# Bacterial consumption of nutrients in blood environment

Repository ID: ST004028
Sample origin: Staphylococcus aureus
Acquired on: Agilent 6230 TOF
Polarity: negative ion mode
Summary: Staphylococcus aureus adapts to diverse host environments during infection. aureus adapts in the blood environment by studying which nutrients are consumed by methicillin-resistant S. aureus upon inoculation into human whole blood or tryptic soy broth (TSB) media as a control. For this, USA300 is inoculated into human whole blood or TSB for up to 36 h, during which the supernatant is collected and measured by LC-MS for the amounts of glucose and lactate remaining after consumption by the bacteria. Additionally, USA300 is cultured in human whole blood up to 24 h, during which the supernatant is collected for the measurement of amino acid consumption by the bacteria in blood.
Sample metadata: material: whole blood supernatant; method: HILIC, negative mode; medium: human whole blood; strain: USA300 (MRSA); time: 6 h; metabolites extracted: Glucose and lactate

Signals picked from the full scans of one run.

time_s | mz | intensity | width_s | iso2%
132 | 763.367 | 1.1e4 | 8 | -
132 | 503.169 | 9.6e3 | 12 | -
132 | 414.863 | 7.8e3 | 8 | -
132 | 212.981 | 7.0e3 | 5 | -
132 | 908.146 | 6.9e3 | 5 | -
133 | 667.236 | 1.7e4 | 9 | -
133 | 494.175 | 1.7e4 | 8 | -
133 | 532.840 | 1.4e4 | 24 | -
133 | 494.249 | 1.2e4 | 8 | -
133 | 646.790 | 1.2e4 | 25 | -
133 | 366.962 | 1.1e4 | 26 | -
133 | 505.169 | 8.6e3 | 6 | -
133 | 469.117 | 7.8e3 | 15 | -
133 | 537.086 | 7.2e3 | 16 | -
133 | 810.165 | 7.0e3 | 5 | -
133 | 809.078 | 6.9e3 | 6 | -
133 | 595.268 | 6.1e3 | 16 | -
133 | 504.155 | 6.0e3 | 12 | -
133 | 1011.652 | 5.9e3 | 10 | -
134 | 734.930 | 8.0e3 | 5 | -
134 | 794.748 | 6.9e3 | 10 | -
135 | 516.995 | 1.3e4 | 7 | -
135 | 636.952 | 9.9e3 | 7 | -
135 | 204.974 | 8.3e3 | 12 | -
135 | 477.219 | 6.3e3 | 4 | -
135 | 601.210 | 6.2e3 | 9 | -
136 | 635.872 | 3.0e4 | 18 | -
136 | 321.041 | 2.2e4 | 11 | -
136 | 419.019 | 2.1e4 | 11 | -
136 | 733.850 | 9.9e3 | 6 | -
136 | 569.261 | 9.2e3 | 15 | -
136 | 716.163 | 6.1e3 | 4 | -
137 | 340.053 | 2.5e4 | 9 | -
137 | 181.032 | 8.1e3 | 6 | -
137 | 858.867 | 6.4e3 | 9 | -
138 | 542.951 | 2.1e4 | 10 | -
138 | 760.887 | 1.5e4 | 12 | -
138 | 640.928 | 1.5e4 | 8 | -
138 | 697.309 | 7.6e3 | 9 | -
138 | 664.909 | 7.3e3 | 9 | -
138 | 1015.991 | 6.1e3 | 39 | -
139 | 1056.936 | 2.8e4 | 105 | -
139 | 483.118 | 2.5e4 | 10 | -
139 | 787.924 | 1.5e4 | 8 | -
139 | 264.941 | 1.3e4 | 7 | -
139 | 544.033 | 1.2e4 | 9 | -
139 | 885.903 | 1.2e4 | 8 | -
139 | 765.944 | 1.1e4 | 7 | -
139 | 367.097 | 9.4e3 | 8 | -
139 | 510.157 | 8.8e3 | 6 | -
139 | 260.045 | 8.5e3 | 7 | -
139 | 912.941 | 8.2e3 | 6 | -
139 | 654.446 | 7.9e3 | 5 | -
139 | 1058.902 | 7.9e3 | 94 | -
139 | 763.412 | 7.3e3 | 5 | -
139 | 714.425 | 7.2e3 | 5 | -
139 | 749.896 | 6.4e3 | 7 | -
139 | 602.212 | 6.2e3 | 12 | -
139 | 825.922 | 6.2e3 | 4 | -
139 | 628.286 | 6.1e3 | 7 | -
140 | 564.933 | 2.7e4 | 9 | -
140 | 569.989 | 1.8e4 | 8 | -
140 | 126.002 | 1.8e4 | 11 | -
140 | 689.943 | 1.6e4 | 8 | -
140 | 466.956 | 1.3e4 | 9 | -
140 | 792.979 | 1.3e4 | 6 | -
140 | 243.965 | 1.2e4 | 12 | -
140 | 695.003 | 1.1e4 | 6 | -
140 | 591.962 | 9.7e3 | 8 | -
140 | 700.905 | 9.3e3 | 7 | -
140 | 597.029 | 8.6e3 | 5 | -
140 | 343.024 | 8.0e3 | 33 | -
140 | 400.075 | 7.7e3 | 10 | -
140 | 814.952 | 7.1e3 | 5 | -
140 | 703.431 | 6.7e3 | 5 | -
140 | 602.929 | 6.0e3 | 5 | -
140 | 890.958 | 5.9e3 | 4 | -
141 | 554.251 | 1.9e4 | 15 | -
141 | 782.871 | 8.0e3 | 9 | -
141 | 678.888 | 7.7e3 | 10 | -
141 | 464.212 | 6.0e3 | 6 | -
142 | 568.268 | 3.2e4 | 15 | -
142 | 254.985 | 1.7e4 | 9 | -
142 | 422.161 | 7.7e3 | 8 | -
142 | 698.374 | 5.9e3 | 6 | -
143 | 562.283 | 7.3e3 | 6 | -
143 | 553.871 | 6.9e3 | 22 | -
143 | 455.893 | 6.4e3 | 11 | -
143 | 382.106 | 6.4e3 | 11 | -
143 | 243.020 | 6.3e3 | 16 | -
143 | 577.063 | 6.3e3 | 5 | -
144 | 381.108 | 2.7e4 | 12 | -
144 | 288.993 | 6.9e3 | 8 | -
145 | 755.832 | 1.4e4 | 14 | -
145 | 596.296 | 1.2e4 | 15 | -
145 | 509.205 | 9.1e3 | 13 | -
145 | 373.063 | 6.0e3 | 14 | -
146 | 142.927 | 3.2e4 | 94 | -
146 | 582.283 | 2.8e4 | 14 | 19
146 | 110.984 | 2.3e4 | 21 | -
146 | 256.091 | 1.8e4 | 8 | -
146 | 569.263 | 1.5e4 | 19 | -
146 | 292.068 | 1.3e4 | 10 | -
146 | 669.981 | 1.3e4 | 8 | -
146 | 355.071 | 1.3e4 | 13 | -
146 | 279.044 | 1.1e4 | 14 | -
146 | 233.948 | 1.0e4 | 7 | -
146 | 523.089 | 9.8e3 | 14 | -
146 | 550.027 | 9.1e3 | 9 | -
146 | 482.172 | 8.3e3 | 18 | -
146 | 560.271 | 8.2e3 | 18 | -
146 | 551.111 | 6.9e3 | 9 | -
146 | 435.166 | 6.4e3 | 11 | -
146 | 334.067 | 6.2e3 | 14 | -
147 | 133.922 | 2.8e4 | 17 | -
147 | 735.336 | 2.6e4 | 12 | 25
147 | 439.174 | 2.4e4 | 32 | -
147 | 503.157 | 1.8e4 | 5 | -
147 | 610.798 | 1.6e4 | 10 | -
147 | 264.943 | 1.4e4 | 15 | -
147 | 366.959 | 1.1e4 | 15 | -
147 | 572.006 | 1.0e4 | 8 | -
147 | 421.145 | 9.4e3 | 15 | -
147 | 517.198 | 8.9e3 | 31 | -
147 | 465.161 | 8.8e3 | 9 | -
147 | 265.032 | 7.8e3 | 24 | -
147 | 391.872 | 6.7e3 | 48 | -
148 | 693.253 | 3.0e4 | 10 | -
148 | 721.320 | 2.8e4 | 12 | -
148 | 512.824 | 2.5e4 | 9 | -
148 | 481.166 | 2.4e4 | 34 | -
148 | 489.131 | 2.2e4 | 16 | -
148 | 519.198 | 2.1e4 | 33 | -
148 | 749.351 | 2.0e4 | 12 | 34
148 | 535.220 | 1.5e4 | 38 | -
148 | 471.132 | 1.5e4 | 14 | -
148 | 526.832 | 1.4e4 | 10 | -
148 | 707.306 | 1.1e4 | 12 | -
148 | 278.011 | 1.0e4 | 9 | -
148 | 252.992 | 8.1e3 | 7 | -
148 | 353.209 | 8.0e3 | 25 | -
148 | 362.969 | 7.7e3 | 10 | -
148 | 508.214 | 7.6e3 | 12 | -
148 | 1063.933 | 6.5e3 | 57 | -
148 | 911.185 | 6.1e3 | 4 | -
148 | 516.170 | 5.9e3 | 8 | -
149 | 728.794 | 1.7e4 | 7 | -
149 | 428.857 | 1.2e4 | 11 | -
149 | 595.275 | 1.1e4 | 11 | -
149 | 750.777 | 1.0e4 | 9 | -
149 | 799.529 | 9.8e3 | 54 | -
149 | 509.075 | 9.8e3 | 20 | -
149 | 548.815 | 9.3e3 | 8 | -
149 | 393.113 | 8.2e3 | 19 | -
149 | 532.253 | 7.8e3 | 24 | -
149 | 362.962 | 7.8e3 | 13 | -
149 | 849.340 | 7.6e3 | 9 | -
149 | 330.883 | 6.8e3 | 7 | -
149 | 174.944 | 6.8e3 | 20 | -
149 | 318.885 | 6.7e3 | 10 | -
149 | 546.259 | 6.7e3 | 18 | -
149 | 848.750 | 6.7e3 | 7 | -
149 | 1092.045 | 6.6e3 | 48 | -
149 | 414.873 | 6.2e3 | 5 | -
149 | 549.116 | 6.0e3 | 10 | -
149 | 174.978 | 5.9e3 | 13 | -
150 | 771.500 | 3.5e4 | 50 | 23
150 | 532.839 | 3.0e4 | 10 | -
150 | 785.516 | 2.4e4 | 53 | -
150 | 146.923 | 2.3e4 | 98 | -
150 | 503.154 | 1.9e4 | 6 | -
150 | 667.247 | 1.7e4 | 7 | -
150 | 488.134 | 1.5e4 | 48 | -
150 | 434.862 | 1.4e4 | 11 | -
150 | 334.882 | 1.3e4 | 15 | -
150 | 130.943 | 1.3e4 | 20 | -
150 | 534.251 | 1.2e4 | 5 | -
150 | 646.791 | 1.2e4 | 8 | -
150 | 537.071 | 1.2e4 | 16 | -
150 | 160.972 | 1.1e4 | 7 | -
150 | 652.799 | 1.1e4 | 8 | -
150 | 336.886 | 1.1e4 | 13 | -
150 | 469.144 | 9.0e3 | 14 | -
150 | 312.056 | 8.7e3 | 5 | -
150 | 475.112 | 8.7e3 | 33 | -
150 | 496.183 | 8.5e3 | 45 | -
150 | 763.371 | 8.2e3 | 8 | -
150 | 517.189 | 8.0e3 | 21 | -
150 | 554.821 | 8.0e3 | 7 | -
150 | 567.100 | 7.8e3 | 12 | -
150 | 539.086 | 7.4e3 | 6 | -
150 | 474.117 | 7.3e3 | 11 | -
150 | 499.161 | 7.3e3 | 14 | -
150 | 432.856 | 7.1e3 | 9 | -
150 | 486.156 | 6.9e3 | 9 | -
150 | 334.072 | 6.4e3 | 11 | -
150 | 559.194 | 6.3e3 | 5 | -
150 | 461.191 | 6.3e3 | 10 | -
150 | 787.520 | 6.1e3 | 54 | -
151 | 757.484 | 1.3e4 | 54 | -
151 | 232.933 | 1.3e4 | 38 | -
151 | 252.912 | 9.7e3 | 21 | -
151 | 436.279 | 8.2e3 | 6 | -
151 | 173.990 | 7.7e3 | 24 | -
151 | 794.750 | 7.5e3 | 13 | -
151 | 549.238 | 7.3e3 | 27 | -
152 | 441.103 | 1.9e4 | 13 | -
152 | 455.115 | 8.2e3 | 12 | -
152 | 547.235 | 6.4e3 | 14 | -
153 | 495.183 | 2.1e4 | 34 | -
153 | 657.855 | 1.9e4 | 17 | -
153 | 312.058 | 1.0e4 | 12 | -
153 | 500.269 | 9.3e3 | 9 | -
153 | 611.269 | 7.5e3 | 14 | -
153 | 635.056 | 7.4e3 | 93 | -
153 | 465.171 | 7.3e3 | 4 | -
153 | 475.198 | 6.5e3 | 15 | -
153 | 673.832 | 6.4e3 | 15 | -
153 | 697.286 | 5.9e3 | 16 | -
154 | 699.188 | 2.7e4 | 34 | -
154 | 164.958 | 6.2e3 | 6 | -
155 | 439.918 | 3.2e4 | 17 | -
155 | 782.871 | 9.9e3 | 13 | -
155 | 497.297 | 8.4e3 | 16 | -
156 | 662.910 | 3.5e4 | 13 | -
156 | 684.891 | 1.3e4 | 12 | -
156 | 542.954 | 8.9e3 | 10 | -
156 | 605.316 | 6.9e3 | 8 | -
156 | 885.908 | 6.4e3 | 6 | -
157 | 436.182 | 2.6e4 | 12 | -
157 | 225.058 | 2.5e4 | 10 | -
157 | 787.925 | 1.4e4 | 10 | -
157 | 277.033 | 1.3e4 | 18 | -
157 | 79.957 | 1.1e4 | 12 | -
157 | 700.192 | 9.7e3 | 31 | -
157 | 464.213 | 9.5e3 | 12 | -
157 | 468.146 | 7.5e3 | 6 | -
157 | 907.885 | 6.3e3 | 9 | -
157 | 934.920 | 6.2e3 | 5 | -
158 | 695.002 | 1.2e4 | 7 | -
158 | 912.941 | 1.0e4 | 7 | -
158 | 792.980 | 8.5e3 | 6 | -
159 | 450.197 | 2.4e4 | 11 | -
159 | 667.966 | 2.3e4 | 9 | -
159 | 591.970 | 2.1e4 | 8 | -
159 | 271.002 | 2.0e4 | 9 | -
159 | 689.947 | 1.9e4 | 9 | -
159 | 304.069 | 1.7e4 | 8 | -
159 | 597.028 | 1.6e4 | 7 | -
159 | 493.995 | 1.6e4 | 8 | -
159 | 569.989 | 1.5e4 | 8 | -
159 | 368.980 | 1.5e4 | 10 | -
159 | 422.165 | 1.3e4 | 13 | -
159 | 814.963 | 1.2e4 | 7 | -
159 | 601.210 | 1.1e4 | 18 | -
159 | 466.129 | 1.1e4 | 13 | -
159 | 625.290 | 1.1e4 | 25 | -
159 | 1067.928 | 1.0e4 | 120 | -
159 | 716.982 | 8.6e3 | 6 | -
159 | 603.301 | 8.0e3 | 5 | -
159 | 235.995 | 7.6e3 | 5 | -
159 | 820.018 | 7.3e3 | 5 | -
159 | 390.951 | 6.9e3 | 4 | -
159 | 515.966 | 6.9e3 | 5 | -
159 | 452.180 | 6.6e3 | 11 | -
160 | 564.933 | 3.1e4 | 12 | -
160 | 466.956 | 2.7e4 | 10 | -
160 | 126.003 | 2.6e4 | 10 | -
160 | 133.921 | 2.3e4 | 17 | -
160 | 187.004 | 2.0e4 | 28 | -
160 | 251.022 | 1.8e4 | 4 | -
160 | 1053.876 | 1.3e4 | 115 | -
160 | 266.972 | 1.3e4 | 14 | -
160 | 467.149 | 1.1e4 | 9 | -
160 | 619.006 | 1.0e4 | 6 | -
160 | 601.284 | 9.6e3 | 5 | -
160 | 242.047 | 9.1e3 | 18 | -
160 | 809.904 | 9.1e3 | 10 | -
160 | 711.925 | 8.6e3 | 9 | -
160 | 613.947 | 8.4e3 | 8 | -
160 | 1045.011 | 6.7e3 | 10 | -
160 | 233.944 | 6.6e3 | 14 | -
161 | 341.942 | 2.5e4 | 16 | -
161 | 586.914 | 1.2e4 | 12 | -
161 | 1037.987 | 9.5e3 | 33 | -
161 | 577.280 | 9.3e3 | 15 | -
161 | 488.939 | 8.3e3 | 11 | -
162 | 243.965 | 2.1e4 | 12 | -
162 | 476.276 | 2.0e4 | 8 | -
162 | 418.068 | 6.6e3 | 17 | -
162 | 363.930 | 6.4e3 | 15 | -
163 | 559.877 | 1.3e4 | 18 | -
163 | 639.303 | 1.3e4 | 32 | -
163 | 137.965 | 1.1e4 | 122 | -
163 | 461.900 | 1.0e4 | 17 | -
163 | 464.311 | 9.5e3 | 10 | -
163 | 477.247 | 9.1e3 | 7 | -
163 | 575.255 | 7.7e3 | 11 | -
163 | 141.923 | 7.4e3 | 161 | -
163 | 302.018 | 7.2e3 | 8 | -
163 | 343.020 | 7.1e3 | 9 | -
164 | 110.980 | 1.5e4 | 32 | -
164 | 653.312 | 1.1e4 | 28 | -
164 | 507.208 | 8.5e3 | 16 | -
164 | 679.836 | 7.0e3 | 7 | -
164 | 581.859 | 6.7e3 | 5 | -
164 | 777.814 | 6.2e3 | 5 | -
165 | 562.288 | 1.2e4 | 9 | -
165 | 755.833 | 8.2e3 | 7 | -
165 | 201.024 | 6.4e3 | 9 | -
166 | 786.519 | 1.4e4 | 54 | -
166 | 208.956 | 1.2e4 | 6 | -
166 | 367.106 | 8.8e3 | 42 | -
166 | 479.175 | 8.8e3 | 10 | -
166 | 431.208 | 8.5e3 | 48 | -
166 | 309.153 | 8.4e3 | 17 | -
166 | 480.160 | 6.7e3 | 16 | -
166 | 445.221 | 6.5e3 | 41 | -
166 | 173.995 | 6.4e3 | 10 | -
167 | 501.144 | 3.5e4 | 48 | -
167 | 473.115 | 2.0e4 | 50 | -
167 | 483.170 | 1.4e4 | 40 | -
167 | 535.233 | 1.1e4 | 20 | -
167 | 497.190 | 1.0e4 | 45 | -
167 | 467.156 | 8.5e3 | 4 | -
167 | 542.156 | 8.2e3 | 13 | -
167 | 309.160 | 7.4e3 | 13 | -
167 | 187.943 | 7.3e3 | 63 | -
167 | 551.250 | 7.2e3 | 19 | -
167 | 474.124 | 6.9e3 | 17 | -
167 | 482.174 | 6.0e3 | 23 | -
168 | 515.166 | 1.5e4 | 48 | -
168 | 352.885 | 9.3e3 | 19 | -
168 | 274.899 | 8.8e3 | 16 | -
168 | 343.025 | 8.1e3 | 11 | -
169 | 630.817 | 2.3e4 | 18 | -
169 | 510.858 | 1.7e4 | 20 | -
169 | 173.014 | 1.3e4 | 8 | -
169 | 264.945 | 1.0e4 | 9 | -
169 | 270.934 | 8.2e3 | 16 | -
169 | 428.857 | 8.0e3 | 21 | -
169 | 439.232 | 7.5e3 | 17 | -
169 | 126.986 | 6.3e3 | 13 | -
170 | 63.992 | 3.5e4 | 94 | -
170 | 314.904 | 3.3e4 | 43 | -
170 | 532.840 | 2.6e4 | 29 | -
170 | 133.945 | 2.3e4 | 17 | -
170 | 597.158 | 2.1e4 | 14 | -
170 | 434.862 | 2.0e4 | 42 | -
170 | 390.873 | 1.7e4 | 50 | -
170 | 652.798 | 1.6e4 | 30 | -
170 | 485.143 | 1.5e4 | 37 | -
170 | 750.776 | 1.2e4 | 24 | -
170 | 252.997 | 9.4e3 | 9 | -
170 | 498.106 | 8.5e3 | 28 | -
170 | 719.207 | 7.6e3 | 9 | -
170 | 548.814 | 7.2e3 | 31 | -
170 | 296.044 | 6.9e3 | 12 | -
170 | 256.914 | 6.7e3 | 11 | -
170 | 646.791 | 6.6e3 | 18 | -
170 | 668.773 | 6.5e3 | 30 | -
170 | 323.163 | 6.3e3 | 25 | -
170 | 849.338 | 6.3e3 | 6 | -
171 | 133.941 | 2.3e4 | 17 | -
171 | 178.841 | 1.9e4 | 92 | -
171 | 499.169 | 1.7e4 | 28 | -
171 | 984.994 | 1.4e4 | 93 | -
171 | 272.919 | 1.0e4 | 42 | -
171 | 218.967 | 7.5e3 | 32 | -
171 | 250.973 | 7.1e3 | 7 | -
172 | 327.182 | 3.3e4 | 86 | -
172 | 439.087 | 1.7e4 | 38 | -
172 | 534.257 | 1.7e4 | 9 | -
172 | 622.243 | 1.5e4 | 12 | -
172 | 436.281 | 1.4e4 | 10 | -
172 | 476.213 | 1.2e4 | 8 | -
172 | 378.240 | 1.1e4 | 14 | -
172 | 839.163 | 9.5e3 | 13 | -
172 | 381.110 | 8.0e3 | 11 | -
172 | 641.294 | 7.4e3 | 32 | -
173 | 212.956 | 2.5e4 | 8 | -
173 | 105.959 | 1.7e4 | 204 | -
173 | 524.265 | 1.6e4 | 11 | -
173 | 489.133 | 1.1e4 | 12 | -
173 | 254.977 | 1.1e4 | 8 | -
173 | 208.950 | 1.1e4 | 9 | -
173 | 172.839 | 9.2e3 | 20 | -
173 | 178.937 | 8.5e3 | 34 | -
173 | 467.152 | 8.1e3 | 12 | -
173 | 450.840 | 6.9e3 | 23 | -
173 | 417.197 | 6.6e3 | 40 | -
173 | 284.041 | 6.3e3 | 19 | -
173 | 197.020 | 6.2e3 | 10 | -
173 | 387.110 | 6.1e3 | 7 | -
173 | 183.013 | 5.9e3 | 12 | -
174 | 653.287 | 2.1e4 | 14 | -
174 | 455.118 | 1.0e4 | 28 | -
174 | 741.187 | 8.1e3 | 11 | -
174 | 283.133 | 6.5e3 | 64 | -
174 | 615.285 | 6.1e3 | 14 | -
